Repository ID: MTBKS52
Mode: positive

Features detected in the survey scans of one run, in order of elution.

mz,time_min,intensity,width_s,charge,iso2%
681.059,3.82,5.8e1,6,1,-
1216.190,3.83,7.9e1,6,1,-
607.585,3.83,7.7e1,5,2,-
635.055,3.84,6.3e1,6,-,-
338.537,3.84,2.9e1,3,-,-
608.597,3.85,5.7e1,2,2,-
318.028,3.85,2.1e1,5,-,-
615.135,3.86,2.5e1,5,-,-
599.587,3.88,2.4e1,4,-,-
568.323,3.88,2.4e1,4,-,-
599.603,3.89,1.7e1,3,-,-
169.047,3.90,2.2e1,3,-,-
130.967,3.91,3.2e1,2,-,-
141.959,3.91,2.2e1,6,-,-
175.142,3.91,1.5e1,4,-,-
486.245,3.92,6.1e1,3,-,-
472.223,3.92,4.8e1,4,-,-
191.141,3.92,1.4e1,3,-,-
614.928,3.93,3.6e1,3,-,-
1223.307,3.93,2.8e1,3,-,-
545.029,3.94,3.0e1,3,-,-
663.054,3.94,2.0e1,3,-,-
420.243,3.94,1.9e1,4,-,-
157.994,3.94,1.4e1,3,-,-
447.089,3.95,2.6e1,3,-,-
186.955,3.95,2.3e1,12,-,-
130.965,3.96,3.4e1,4,-,-
492.097,3.97,4.2e1,10,-,-
113.963,3.97,3.8e1,9,-,-
553.147,3.97,2.7e1,4,-,-
640.756,3.97,2.6e1,3,-,-
640.263,3.98,4.8e1,4,-,-
566.392,3.98,1.7e1,3,-,-
291.170,3.99,5.9e1,3,-,-
587.116,3.99,3.7e1,4,-,-
130.961,4.00,3.7e1,6,-,-
111.017,4.00,2.3e1,20,-,-
113.960,4.02,4.6e1,8,-,-
207.133,4.02,3.4e1,4,-,-
177.049,4.03,5.4e1,4,-,-
209.148,4.03,4.7e1,3,-,-
272.111,4.04,5.6e1,3,-,-
609.165,4.04,4.9e1,5,-,-
447.105,4.04,4.2e1,3,-,-
163.058,4.04,3.1e1,4,-,-
660.785,4.04,2.5e1,2,-,-
1167.226,4.06,2.6e1,3,-,-
280.018,4.06,1.5e1,4,-,-
618.060,4.07,8.1e1,6,-,-
330.540,4.07,2.7e1,5,-,-
665.058,4.08,7.0e1,6,-,-
592.106,4.08,6.7e1,5,-,-
565.841,4.08,6.5e1,4,-,-
565.701,4.08,6.3e1,4,-,-
569.282,4.08,4.1e1,4,-,-
1976.978,4.08,3.3e1,3,-,-
659.081,4.08,2.5e1,4,-,-
584.112,4.08,2.3e1,4,-,-
900.616,4.08,2.2e1,3,-,-
499.111,4.08,1.4e1,5,-,-
665.068,4.08,6.3e1,5,-,-
619.060,4.08,5.7e1,8,1,-
603.088,4.08,5.0e1,6,-,-
1185.204,4.08,4.5e1,5,-,-
552.132,4.08,2.3e1,4,-,-
664.061,4.09,7.0e1,6,-,-
594.124,4.10,2.0e1,4,-,-
1066.143,4.12,7.7e1,2,-,-
450.440,4.12,5.3e1,2,-,-
1068.154,4.12,3.7e1,3,-,-
1630.291,4.12,3.7e1,2,-,-
383.066,4.12,2.3e1,4,-,-
465.095,4.13,4.6e1,3,-,-
151.033,4.13,3.2e1,3,-,-
481.083,4.14,5.0e1,3,-,-
503.017,4.14,3.1e1,2,-,-
493.099,4.14,5.5e1,4,-,-
141.958,4.14,2.6e1,7,-,-
186.958,4.15,2.3e1,2,-,-
548.134,4.16,6.2e1,3,-,-
567.347,4.16,4.3e1,4,-,-
1182.179,4.16,4.1e1,4,-,-
330.172,4.16,2.3e1,3,-,-
322.168,4.17,6.2e1,7,-,-
618.047,4.17,4.5e1,3,-,-
330.543,4.17,1.9e1,5,-,-
1169.183,4.18,4.8e1,2,-,-
584.581,4.18,1.7e1,4,-,-
583.118,4.19,7.2e1,4,-,-
533.113,4.19,5.1e1,3,-,-
569.164,4.19,4.3e1,5,-,-
626.160,4.19,3.7e1,4,-,-
604.043,4.19,3.2e1,4,-,-
1151.269,4.19,1.8e1,2,-,-
650.036,4.19,4.7e1,3,-,-
158.955,4.21,6.8e1,5,-,-
757.205,4.21,4.2e1,4,-,-
594.137,4.22,1.6e1,4,-,-
655.172,4.23,2.0e1,3,-,-
177.049,4.23,1.7e1,3,-,-
